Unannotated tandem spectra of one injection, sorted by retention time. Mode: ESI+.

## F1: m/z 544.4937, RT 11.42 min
vs above 60% of base peak: [377.276]
m 5-25%: [173.046,175.093,199.115,233.082,251.112,269.153,375.161,378.271,393.305,411.358,525.281,526.301,527.295,533.844]
w below 5%: [225.178,291.319,311.208,487.214,510.347,528.250]

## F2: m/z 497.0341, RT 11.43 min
vs above 60% of base peak: [371.207,480.327]
s 25-60%: [477.290,478.271,479.377]
m 5-25%: [177.047,242.199,276.133,283.045,301.124,353.122,372.225,396.198,436.333,444.708,451.341,452.098,459.287,465.348,466.366,467.259,481.243]

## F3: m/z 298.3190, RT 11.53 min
vs above 60% of base peak: [233.163,279.151]
s 25-60%: [243.172,261.223,278.715]
m 5-25%: [121.061,137.066,141.122,163.038,165.162,179.115,183.004,187.070,197.147,219.196,220.962,228.991,231.272,237.208,263.188,278.167,280.189]

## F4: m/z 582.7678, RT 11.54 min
vs above 60% of base peak: [546.473]
s 25-60%: [547.482,564.403]
m 5-25%: [548.513,563.406,564.565,565.430,566.479]
w below 5%: [239.028]

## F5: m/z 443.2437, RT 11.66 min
vs above 60% of base peak: [423.222,425.239]
s 25-60%: [372.347,407.243,424.267,426.282]
m 5-25%: [153.069,256.189,277.136,299.193,308.106,313.128,315.157,317.133,325.260,377.259,379.266,395.269,397.384,405.253,406.225,408.373]

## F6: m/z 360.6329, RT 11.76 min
vs above 60% of base peak: [268.277]
m 5-25%: [269.315,341.340]

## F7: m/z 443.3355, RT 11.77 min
vs above 60% of base peak: [425.269]
s 25-60%: [301.141]
m 5-25%: [283.122,299.145,337.205,351.174,355.168,395.309,397.275,398.233,407.269,423.319,424.233,426.215]
w below 5%: [232.075,255.175,273.162,302.021,341.178,356.259,379.153,408.164]

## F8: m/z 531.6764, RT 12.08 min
vs above 60% of base peak: [349.130,487.253]
s 25-60%: [198.897,315.180,350.211,390.148,407.272,459.241,475.366,504.217,512.377,525.429]
m 5-25%: [250.053,314.959,332.053,349.926,433.021,487.458,488.125,496.929,513.178,523.366]

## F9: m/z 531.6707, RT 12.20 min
vs above 60% of base peak: [512.225,513.327]
s 25-60%: [335.154,349.167,359.303,390.242,469.122,471.307,484.357,495.384,497.181,501.443,505.817,512.588,514.187,514.439]
m 5-25%: [371.241,412.179,431.022,432.836,487.244,515.207]

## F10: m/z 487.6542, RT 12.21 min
vs above 60% of base peak: [425.306,442.241,443.246,470.309]
s 25-60%: [229.023,395.145,407.237,440.946,441.281,467.363,468.248,469.225,471.309]
m 5-25%: [166.959,317.159,331.116,343.140,349.116,383.302,426.280,453.298,465.553]

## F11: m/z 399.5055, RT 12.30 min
vs above 60% of base peak: [313.182,379.271]
s 25-60%: [271.188,295.137,312.184,357.064,380.261]
m 5-25%: [225.095,240.071,242.179,243.125,245.083,252.093,253.151,294.164,308.119,309.260,314.236,327.258,335.180,339.317,381.261]

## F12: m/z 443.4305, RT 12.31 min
vs above 60% of base peak: [425.279]
s 25-60%: [315.189,407.255,423.253,426.279]
m 5-25%: [188.109,213.107,237.104,265.100,283.254,303.125,317.168,357.195,381.319,389.300,396.172,397.305,405.374,408.204,409.263,424.246,427.411]

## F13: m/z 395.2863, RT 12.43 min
vs above 60% of base peak: [377.310]
s 25-60%: [269.176,293.213,311.193]
m 5-25%: [199.232,227.180,251.093,257.130,265.234,267.223,271.078,279.164,283.163,291.037,297.240,307.248,308.109,325.264,335.225,349.268,375.279]
w below 5%: [215.136]

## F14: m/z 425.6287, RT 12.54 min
vs above 60% of base peak: [407.262]
m 5-25%: [229.140,231.091,283.131,301.088,337.122,379.252,389.248,397.267,408.259]
w below 5%: [213.062,299.149,406.296]

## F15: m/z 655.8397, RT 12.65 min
vs above 60% of base peak: [375.298]
s 25-60%: [376.281,393.294]
m 5-25%: [249.089,253.186,377.317,394.289,638.264,638.585]

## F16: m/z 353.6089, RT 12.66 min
vs above 60% of base peak: [319.241,334.047,334.245]
s 25-60%: [186.002,204.959,275.054,335.365,336.351]
m 5-25%: [125.990,142.178,153.084,167.084,168.927,184.959,227.022,238.147,251.115,263.022,264.990,279.178,321.241,337.084]

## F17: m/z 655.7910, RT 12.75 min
vs above 60% of base peak: [637.264,639.365]
s 25-60%: [375.247,592.487,594.383,607.390,624.355,636.298,636.549,638.429]
m 5-25%: [393.334,406.353,542.377,578.386,593.429,595.423,596.394,610.222,610.496,616.358,619.336,623.336]

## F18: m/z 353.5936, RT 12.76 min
vs above 60% of base peak: [334.195]
s 25-60%: [165.085,179.147,179.897,201.039,210.022,212.866,245.178,281.115,301.303,302.308,335.146,336.834]
m 5-25%: [123.115,205.116,322.241,336.116]

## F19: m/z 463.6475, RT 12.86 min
vs above 60% of base peak: [447.263]
s 25-60%: [355.208]
m 5-25%: [356.216,444.325,445.247,446.309]
w below 5%: [417.204]

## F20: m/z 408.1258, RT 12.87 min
vs above 60% of base peak: [229.154,391.280]
s 25-60%: [339.183]
m 5-25%: [161.137,169.091,171.102,173.174,179.123,201.068,207.147,211.116,213.145,227.130,231.098,249.132,263.136,265.088,267.151,283.130,285.130,321.177,351.232]

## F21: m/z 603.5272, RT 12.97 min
vs above 60% of base peak: [483.326,584.334]
s 25-60%: [309.092,315.165,344.257,393.084,522.987,523.275,584.872,585.310,586.197]
m 5-25%: [453.303,462.654,469.431,475.147,484.430,485.428,559.315,569.325,580.255,583.957,586.514]

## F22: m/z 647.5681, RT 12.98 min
vs above 60% of base peak: [527.342]
s 25-60%: [441.266,528.344]
m 5-25%: [239.037,291.133,349.293,351.121,353.102,385.203,427.337,437.185,442.045,506.138,508.678,543.280,601.389,603.260,627.412,628.357,629.216,629.453,630.439]

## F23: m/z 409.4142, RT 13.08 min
vs above 60% of base peak: [284.118,285.097,391.266]
s 25-60%: [267.142,283.156,321.176,365.256]
m 5-25%: [209.045,213.058,223.032,225.127,227.077,239.135,249.158,265.154,286.145,289.139,307.148,351.282,366.218,390.245,392.273]

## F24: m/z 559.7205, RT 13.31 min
vs above 60% of base peak: [334.991,498.327,515.322,516.216,540.252]
s 25-60%: [176.104,240.053,261.053,323.022,332.053,349.167,391.272,471.427,499.282,500.272,517.332,520.147,525.334,539.094,539.363,540.425,543.241]

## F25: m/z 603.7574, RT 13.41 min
vs above 60% of base peak: [293.128,483.289,561.021,573.175,585.184,586.414,595.311]
s 25-60%: [232.094,331.047,537.230,546.173,558.243,559.341,559.512,561.933,562.789,566.236,573.809,584.327,584.586,587.396,593.631]

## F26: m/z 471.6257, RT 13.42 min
vs above 60% of base peak: [189.147,285.178,409.209,466.963]
s 25-60%: [163.209,214.178,269.147,287.022,291.117,296.272,316.209,378.085,383.115,410.178,425.210,430.240,436.053,440.084,453.272,453.527,454.240]
m 5-25%: [428.241]

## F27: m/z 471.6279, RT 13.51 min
vs above 60% of base peak: [332.215,382.244,425.130,427.379,447.303,452.264,453.203,454.325,455.295]
s 25-60%: [187.985,277.178,301.213,303.293,311.084,315.040,335.098,359.147,384.147,385.241,425.294,428.776,441.331]

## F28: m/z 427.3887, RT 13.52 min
vs above 60% of base peak: [283.141,407.273,409.287]
s 25-60%: [255.163,379.234,381.289,397.282,408.282,410.293]
m 5-25%: [284.116,285.133,299.154,301.112,303.251,309.141,337.176,355.239,380.400,382.260,383.297,384.291,391.318]

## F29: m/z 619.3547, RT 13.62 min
vs above 60% of base peak: [599.375,600.406,601.442,602.374,617.415]
s 25-60%: [319.175,339.241,379.267,395.249,416.187,491.330,509.208,538.396,555.352,556.314,560.441,573.388,574.493,581.405,581.657,600.173,608.741]

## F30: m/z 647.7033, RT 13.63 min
vs above 60% of base peak: [441.243]
s 25-60%: [385.204,442.341,591.342,629.367,630.381]
m 5-25%: [235.075,239.006,291.227,317.161,329.165,335.145,339.195,347.214,351.157,592.342,593.342,609.298,613.299,627.387,628.476,631.403]

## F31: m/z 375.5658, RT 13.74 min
vs above 60% of base peak: [249.124,251.116]
s 25-60%: [250.107]
m 5-25%: [157.069,159.124,195.079,209.110,221.051,223.127,224.051,235.097,252.199,263.143,277.177,291.152,305.217]
w below 5%: [197.072,207.077,237.111,278.085]

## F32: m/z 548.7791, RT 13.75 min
vs above 60% of base peak: [294.271,370.250]
s 25-60%: [292.285,295.161,370.749]
m 5-25%: [267.135,280.245,282.195,293.308,296.299,298.244,300.216,371.292,504.343,529.426,530.484,531.243,531.489,532.511]
w below 5%: [264.297,299.261,461.227]

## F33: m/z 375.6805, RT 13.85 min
vs above 60% of base peak: [249.074]
s 25-60%: [250.119,251.156]
m 5-25%: [157.087,171.104,195.150,197.090,199.036,207.032,209.087,221.179,223.105,225.160,235.099,252.034,263.046,277.204,291.203,293.239,305.173,316.332]
w below 5%: [307.200]

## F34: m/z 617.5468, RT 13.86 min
vs above 60% of base peak: [573.375,598.344,599.203]
s 25-60%: [314.865,319.354,335.170,337.108,412.866,415.241,447.085,528.511,568.116,571.456,572.147,574.343,578.650,580.356,581.363,597.371,599.450,600.343,601.291]

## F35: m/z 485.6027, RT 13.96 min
vs above 60% of base peak: [253.136,257.053,466.345]
s 25-60%: [169.991,188.093,211.101,219.990,225.146,235.022,271.084,288.942,292.178,295.098,338.147,396.178,410.246,429.086,441.272,454.273,455.272,462.204,467.348]

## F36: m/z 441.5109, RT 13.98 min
vs above 60% of base peak: [233.137,423.363,424.340]
s 25-60%: [123.101,135.110,157.021,159.112,173.061,189.105,205.167,215.120,227.004,287.167,405.332,407.195,422.235]
m 5-25%: [235.162,243.237,255.045,257.060,331.060,421.309]

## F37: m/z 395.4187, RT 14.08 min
vs above 60% of base peak: [311.182,377.279]
s 25-60%: [251.164,269.138,293.237]
m 5-25%: [199.096,227.098,241.132,253.175,268.143,270.103,271.247,279.130,283.226,294.225,297.175,307.167,312.169,325.217,336.239,337.240,378.213]

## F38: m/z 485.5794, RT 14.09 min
vs above 60% of base peak: [466.341,467.227,468.379]
s 25-60%: [255.196,256.159,262.971,270.159,287.176,314.235,359.105,360.073,373.185,429.142,434.711,439.262,440.233,441.303,443.359,451.354,455.313,457.351,467.656]

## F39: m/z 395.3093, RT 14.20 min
vs above 60% of base peak: [311.181,377.265]
s 25-60%: [251.124,269.128,293.147]
m 5-25%: [199.129,225.097,241.142,253.182,268.102,270.145,271.139,279.198,283.223,294.145,297.156,307.185,312.164,325.169,375.217,376.268,378.262]

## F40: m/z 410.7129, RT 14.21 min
vs above 60% of base peak: [285.116]
s 25-60%: [283.148,339.175]
m 5-25%: [133.133,137.033,189.028,215.084,217.099,219.147,229.140,257.087,266.119,267.134,269.109,284.097,286.103,297.167,325.214,353.184,391.156,392.182,393.228]

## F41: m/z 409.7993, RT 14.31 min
vs above 60% of base peak: [285.126,339.192]
s 25-60%: [391.231]
m 5-25%: [189.125,215.053,217.052,231.096,257.181,267.172,269.173,282.090,283.141,284.121,286.174,287.134,296.138,321.190,335.073,363.194,390.247,392.263,393.301]

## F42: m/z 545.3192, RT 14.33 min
vs above 60% of base peak: [525.366]
s 25-60%: [527.369]
m 5-25%: [329.125,331.161,526.397,528.339,529.342]
w below 5%: [543.393]

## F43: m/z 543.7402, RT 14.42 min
vs above 60% of base peak: [525.409,527.317]
s 25-60%: [437.285]
m 5-25%: [207.059,263.042,295.065,314.131,329.076,331.177,359.732,371.160,393.256,443.236,479.327,483.140,485.245,497.306,508.406,524.239,526.361,528.268,535.340]

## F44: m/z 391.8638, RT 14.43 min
vs above 60% of base peak: [148.984]
s 25-60%: [167.006,279.065]
m 5-25%: [113.078,149.992,249.139,260.298,263.121,268.152,280.089,281.114,289.155]
w below 5%: [211.165,267.210,320.269,375.327]

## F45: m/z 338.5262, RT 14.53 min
vs above 60% of base peak: [303.278,321.266]
s 25-60%: [304.301]
m 5-25%: [111.087,121.063,123.129,135.095,149.157,163.214,177.101,191.180,198.201,219.207,223.201,233.190,240.219,254.204,282.253,322.306]
w below 5%: [184.180,212.218,226.190]

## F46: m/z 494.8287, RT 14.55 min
vs above 60% of base peak: [433.269,477.315]
s 25-60%: [239.103,271.288,298.357,321.219,381.224,434.191,435.351,449.313,475.312,476.249,478.493,479.346]
m 5-25%: [240.099,243.114,327.150,359.158,368.197,377.264,455.289,461.321]

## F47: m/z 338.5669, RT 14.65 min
vs above 60% of base peak: [303.254,321.295]
m 5-25%: [135.124,137.096,149.141,163.179,177.166,205.187,212.163,219.166,226.220,254.142,268.238,282.255,304.311,322.252]
w below 5%: [125.083,153.131,191.155]

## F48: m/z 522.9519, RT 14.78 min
vs above 60% of base peak: [270.331,298.323]
m 5-25%: [268.246,271.317,296.331,299.258,461.336,465.285,468.147,480.384,503.338]
w below 5%: [477.197,485.148,505.312]

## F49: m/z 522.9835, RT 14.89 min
vs above 60% of base peak: [298.323]
s 25-60%: [271.301,299.314,505.242]
m 5-25%: [296.204,313.215,327.212,393.212,421.220,461.241,462.201,463.259,465.277,471.567,477.295,478.351,479.295,485.288,503.295,504.386,505.429,506.382]

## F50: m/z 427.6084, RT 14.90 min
vs above 60% of base peak: [393.303,411.319]
m 5-25%: [143.023,149.120,157.096,159.066,175.102,177.128,185.087,197.067,199.094,201.059,203.104,211.057,215.173,225.140,239.140,253.150,271.215,281.170,295.165,309.222]

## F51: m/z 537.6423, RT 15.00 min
vs above 60% of base peak: [255.095]
m 5-25%: [197.075,213.058,256.081,491.336]

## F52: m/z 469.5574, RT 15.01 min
vs above 60% of base peak: [196.085,405.710,451.228]
s 25-60%: [162.084,179.085,182.911,185.084,235.054,294.709,317.991,327.272,337.209,340.178,353.303,374.209,376.241,385.147,405.272,423.491,433.273,441.183,450.284]

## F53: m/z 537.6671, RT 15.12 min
vs above 60% of base peak: [255.108]
m 5-25%: [197.038,213.039,256.089,518.487]

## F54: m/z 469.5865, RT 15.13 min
vs above 60% of base peak: [328.160,337.171,339.109,450.268,451.296,452.261,453.380]
s 25-60%: [197.019,283.138,295.235,320.307,327.066,329.110,340.163,384.280,397.242,423.224,424.234,433.274,433.743,441.719,467.410]

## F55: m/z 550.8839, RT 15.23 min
vs above 60% of base peak: [298.307]
s 25-60%: [326.261]
m 5-25%: [280.292,299.276,343.088,393.168,463.360,465.210,490.340,507.220,532.384,533.273,534.375]
w below 5%: [255.057,519.832,532.684,535.393]

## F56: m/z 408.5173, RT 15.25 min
vs above 60% of base peak: [350.268,366.306]
s 25-60%: [226.125,268.110,351.265,364.288,367.306,380.273,390.271]
m 5-25%: [240.182,242.166,255.147,269.116,294.191,308.193,322.235,336.235,338.297,352.266,365.309,381.313,391.217]

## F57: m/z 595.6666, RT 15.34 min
vs above 60% of base peak: [313.161]
m 5-25%: [255.100,271.075,314.123]

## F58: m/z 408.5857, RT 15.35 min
vs above 60% of base peak: [350.265,366.312]
s 25-60%: [226.142,240.142,351.200,364.259,380.230,390.240,391.264]
m 5-25%: [213.202,241.103,257.123,268.093,283.201,284.166,308.203,322.273,338.238,363.264,367.279,381.377,389.173]

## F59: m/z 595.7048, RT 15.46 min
vs above 60% of base peak: [313.171]
s 25-60%: [255.122]
m 5-25%: [213.094,256.155,271.082,314.160,317.174,318.162]

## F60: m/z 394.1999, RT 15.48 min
vs above 60% of base peak: [134.092]
s 25-60%: [322.262,323.227]
m 5-25%: [135.087,282.199,324.165]

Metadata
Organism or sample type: Fungi
MS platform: amaZon X
Preparation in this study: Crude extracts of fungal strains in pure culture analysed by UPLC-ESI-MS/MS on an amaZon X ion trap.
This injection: material: crude extract of pure fungal culture; method: UPLC-ESI-MS/MS, amaZon X; setting: root endosphere isolate
Data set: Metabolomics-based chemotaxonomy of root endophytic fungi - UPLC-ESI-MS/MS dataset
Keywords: Endophytes, Fungi
